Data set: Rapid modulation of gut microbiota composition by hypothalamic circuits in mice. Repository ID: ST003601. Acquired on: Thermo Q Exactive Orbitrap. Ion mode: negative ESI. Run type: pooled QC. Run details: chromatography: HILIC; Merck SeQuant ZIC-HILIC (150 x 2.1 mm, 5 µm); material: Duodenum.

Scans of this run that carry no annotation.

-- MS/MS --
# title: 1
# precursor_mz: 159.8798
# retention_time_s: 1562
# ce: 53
58.0523,0.064; 61.9884,1.000; 83.9669,0.071; 91.9907,0.154
130.9767,0.084; 141.8585,0.130; 141.8694,0.979; 159.8799,0.810

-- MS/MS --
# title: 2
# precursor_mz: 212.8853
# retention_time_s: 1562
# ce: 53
61.9884,0.875; 62.9550,0.056; 66.9736,0.056; 120.9003,1.000
184.9028,0.074

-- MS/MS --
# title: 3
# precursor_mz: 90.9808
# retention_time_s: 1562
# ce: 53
56.2239,0.821; 57.9500,0.781; 62.0101,0.860; 62.8184,0.761
65.2529,0.787; 83.1419,1.000; 85.7816,0.898

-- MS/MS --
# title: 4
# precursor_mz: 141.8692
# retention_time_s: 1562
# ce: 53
53.6179,0.804; 61.0253,0.886; 61.9385,0.762; 124.9989,1.000

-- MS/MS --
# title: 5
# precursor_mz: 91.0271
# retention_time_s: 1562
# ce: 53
67.4005,1.000

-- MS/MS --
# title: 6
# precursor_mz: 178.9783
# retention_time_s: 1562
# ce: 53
84.9914,1.000; 91.9903,0.239; 139.9892,0.148; 174.0627,0.155

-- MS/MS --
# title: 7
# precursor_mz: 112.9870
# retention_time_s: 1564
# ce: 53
68.9958,1.000

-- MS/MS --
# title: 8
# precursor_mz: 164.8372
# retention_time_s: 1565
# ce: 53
57.0079,0.050; 61.9885,0.079; 78.9598,0.144; 91.9895,0.077
164.8374,1.000

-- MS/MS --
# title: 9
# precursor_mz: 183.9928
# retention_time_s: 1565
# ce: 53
68.9959,1.000; 69.9993,0.500; 91.9051,0.042; 91.9905,0.081
112.9868,0.096; 113.9906,0.150; 172.9424,0.050

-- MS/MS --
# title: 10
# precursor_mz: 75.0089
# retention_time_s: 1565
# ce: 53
50.3922,0.080; 51.3924,0.067; 52.7427,0.062; 54.5175,0.069
56.0273,0.066; 57.3878,0.071; 60.3274,0.067; 66.2057,0.076
72.9936,0.092; 75.0090,1.000

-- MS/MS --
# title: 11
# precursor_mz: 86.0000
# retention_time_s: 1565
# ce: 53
86.0001,1.000

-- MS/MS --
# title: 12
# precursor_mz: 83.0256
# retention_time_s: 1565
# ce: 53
53.2059,0.112; 83.0255,1.000

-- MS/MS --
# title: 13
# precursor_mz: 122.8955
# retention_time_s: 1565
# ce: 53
62.1494,0.279; 67.1570,0.293; 91.9921,1.000; 104.8893,0.315

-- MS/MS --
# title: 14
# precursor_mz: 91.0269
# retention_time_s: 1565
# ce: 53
56.3690,0.989; 64.7822,1.000; 66.1770,0.959

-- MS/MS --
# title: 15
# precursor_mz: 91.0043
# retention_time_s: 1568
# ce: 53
51.1905,1.000; 55.5420,0.945; 56.6540,0.887; 57.5853,0.861
77.1091,0.983

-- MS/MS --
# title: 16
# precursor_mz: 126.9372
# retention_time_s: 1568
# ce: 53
81.0331,0.059; 82.9466,1.000; 91.9895,0.094

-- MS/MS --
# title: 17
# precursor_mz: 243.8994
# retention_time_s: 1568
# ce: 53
61.9883,1.000; 103.9218,0.047

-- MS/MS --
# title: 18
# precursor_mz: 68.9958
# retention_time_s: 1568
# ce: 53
50.7185,0.893; 63.7376,1.000

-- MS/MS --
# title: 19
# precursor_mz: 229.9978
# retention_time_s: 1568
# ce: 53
59.9704,0.042; 61.9884,0.053; 68.9958,1.000; 69.9992,0.368
91.9913,0.089; 112.9871,0.227; 113.9904,0.180; 116.0321,0.052
200.9271,0.052

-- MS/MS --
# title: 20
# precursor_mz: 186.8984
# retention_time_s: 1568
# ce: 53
61.9884,1.000; 91.9922,0.074; 122.8956,0.373; 186.8981,0.078

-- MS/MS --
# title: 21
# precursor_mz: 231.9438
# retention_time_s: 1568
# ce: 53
61.9884,1.000; 79.3604,0.050; 93.5445,0.048; 99.9270,0.148
144.8654,0.052

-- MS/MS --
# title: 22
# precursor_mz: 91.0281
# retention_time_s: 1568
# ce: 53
81.2535,1.000

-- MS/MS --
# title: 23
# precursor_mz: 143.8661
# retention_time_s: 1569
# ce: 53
70.0156,0.618; 88.0289,0.635; 91.9901,1.000; 135.1413,0.665

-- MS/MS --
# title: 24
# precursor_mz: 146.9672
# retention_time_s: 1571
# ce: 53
61.9883,1.000

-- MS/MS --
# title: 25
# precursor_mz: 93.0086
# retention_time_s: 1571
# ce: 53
52.9283,0.363; 65.0146,1.000; 93.0104,0.635

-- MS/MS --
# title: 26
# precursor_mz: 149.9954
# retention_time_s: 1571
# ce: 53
62.9630,0.596; 87.9443,0.542; 104.0468,0.602; 106.0065,1.000
114.1050,0.583; 149.9961,0.949

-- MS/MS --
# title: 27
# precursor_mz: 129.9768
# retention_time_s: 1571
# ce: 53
61.9884,1.000

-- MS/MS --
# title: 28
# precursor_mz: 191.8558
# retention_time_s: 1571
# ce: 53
61.9884,1.000; 145.8636,0.583; 163.8742,0.384; 191.8571,0.054

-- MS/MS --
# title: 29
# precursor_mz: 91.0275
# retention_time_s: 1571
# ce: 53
56.5312,1.000

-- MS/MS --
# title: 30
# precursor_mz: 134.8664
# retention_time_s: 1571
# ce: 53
65.0146,0.405; 66.0097,0.121; 66.0470,0.056; 89.0251,0.088
92.0264,1.000; 134.8670,0.940

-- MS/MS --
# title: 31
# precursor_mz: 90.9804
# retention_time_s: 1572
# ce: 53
58.1075,0.976; 59.8095,0.992; 83.4015,1.000

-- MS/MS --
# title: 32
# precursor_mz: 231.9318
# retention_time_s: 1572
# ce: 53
52.0616,0.045; 61.9883,1.000; 79.0228,0.044; 91.9900,0.076
99.9270,0.143; 228.9471,0.052; 229.9510,0.045

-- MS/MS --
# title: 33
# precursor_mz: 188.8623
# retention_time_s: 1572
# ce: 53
61.9884,1.000; 91.9939,0.066; 124.8926,0.247; 142.8700,0.217
144.9608,0.069; 145.9722,0.052; 156.0914,0.060; 160.8803,0.184
181.8212,0.061

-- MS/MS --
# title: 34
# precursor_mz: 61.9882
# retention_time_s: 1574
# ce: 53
61.9884,1.000

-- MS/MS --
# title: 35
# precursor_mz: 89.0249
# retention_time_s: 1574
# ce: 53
64.3549,0.025; 71.0140,0.033; 89.0251,1.000

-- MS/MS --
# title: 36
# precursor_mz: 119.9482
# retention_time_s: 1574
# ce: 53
61.9883,1.000

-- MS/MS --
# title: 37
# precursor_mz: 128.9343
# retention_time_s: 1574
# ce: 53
64.0433,0.076; 84.9437,1.000; 89.3728,0.092; 97.4374,0.103
99.1221,0.090

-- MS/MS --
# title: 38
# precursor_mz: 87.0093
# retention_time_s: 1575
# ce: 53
51.0667,0.895; 51.7253,0.793; 52.0187,0.864; 53.4496,0.822
78.9409,0.907; 82.7383,1.000

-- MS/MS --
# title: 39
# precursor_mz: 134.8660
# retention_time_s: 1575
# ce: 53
55.0207,0.059; 65.0145,0.383; 66.0099,0.167; 78.1067,0.063
82.0122,0.073; 89.0250,0.126; 92.0262,0.879; 134.8668,1.000

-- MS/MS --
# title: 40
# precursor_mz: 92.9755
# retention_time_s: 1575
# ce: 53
55.9831,0.445; 65.0146,1.000

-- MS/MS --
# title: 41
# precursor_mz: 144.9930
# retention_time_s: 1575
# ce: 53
56.2519,0.703; 85.3724,0.712; 91.9895,1.000; 103.6218,0.826
132.4333,0.824; 138.6523,0.746

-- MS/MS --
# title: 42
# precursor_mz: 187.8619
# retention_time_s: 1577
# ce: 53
61.9884,1.000; 141.8695,0.683; 159.8801,0.430; 187.8621,0.073

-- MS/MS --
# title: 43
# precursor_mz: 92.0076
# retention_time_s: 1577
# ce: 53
58.5268,0.876; 77.9347,0.985; 79.3371,1.000

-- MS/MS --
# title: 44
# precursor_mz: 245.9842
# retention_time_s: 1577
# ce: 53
61.9883,1.000

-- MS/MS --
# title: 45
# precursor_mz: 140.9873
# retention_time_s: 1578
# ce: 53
52.1309,0.886; 58.9439,1.000; 74.4489,0.957; 77.5421,0.909
90.4877,0.861; 91.9895,0.877; 101.5123,0.895; 118.1964,0.850

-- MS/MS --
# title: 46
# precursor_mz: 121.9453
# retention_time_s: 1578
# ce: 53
52.7471,0.042; 59.1304,0.042; 61.9883,1.000; 88.5111,0.046
90.1740,0.045; 94.0309,0.078; 104.2317,0.045; 117.8324,0.049

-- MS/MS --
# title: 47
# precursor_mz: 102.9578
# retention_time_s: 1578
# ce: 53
57.0350,0.663; 59.0138,0.806; 63.0663,0.847; 64.9710,0.828
66.9445,0.696; 67.9779,0.708; 75.0090,0.935; 77.0006,0.754
78.0268,0.816; 80.0505,0.844; 90.0198,0.783; 96.9982,0.730
100.9602,1.000

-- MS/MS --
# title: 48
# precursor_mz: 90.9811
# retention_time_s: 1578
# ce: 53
56.9639,0.722; 60.5958,0.851; 60.8191,0.898; 68.2085,1.000
79.7326,0.811

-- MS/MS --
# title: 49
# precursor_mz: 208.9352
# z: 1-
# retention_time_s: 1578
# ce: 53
53.0382,0.656; 68.9961,1.000; 74.0373,0.641; 91.9901,0.965
174.1289,0.786

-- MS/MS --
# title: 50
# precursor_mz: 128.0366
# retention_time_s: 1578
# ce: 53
63.0515,0.325; 64.0901,0.334; 91.9930,0.461; 128.0368,1.000

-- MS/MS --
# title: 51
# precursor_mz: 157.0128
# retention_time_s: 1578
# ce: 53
64.0150,0.302; 79.9587,0.283; 89.0252,1.000; 91.9926,0.369
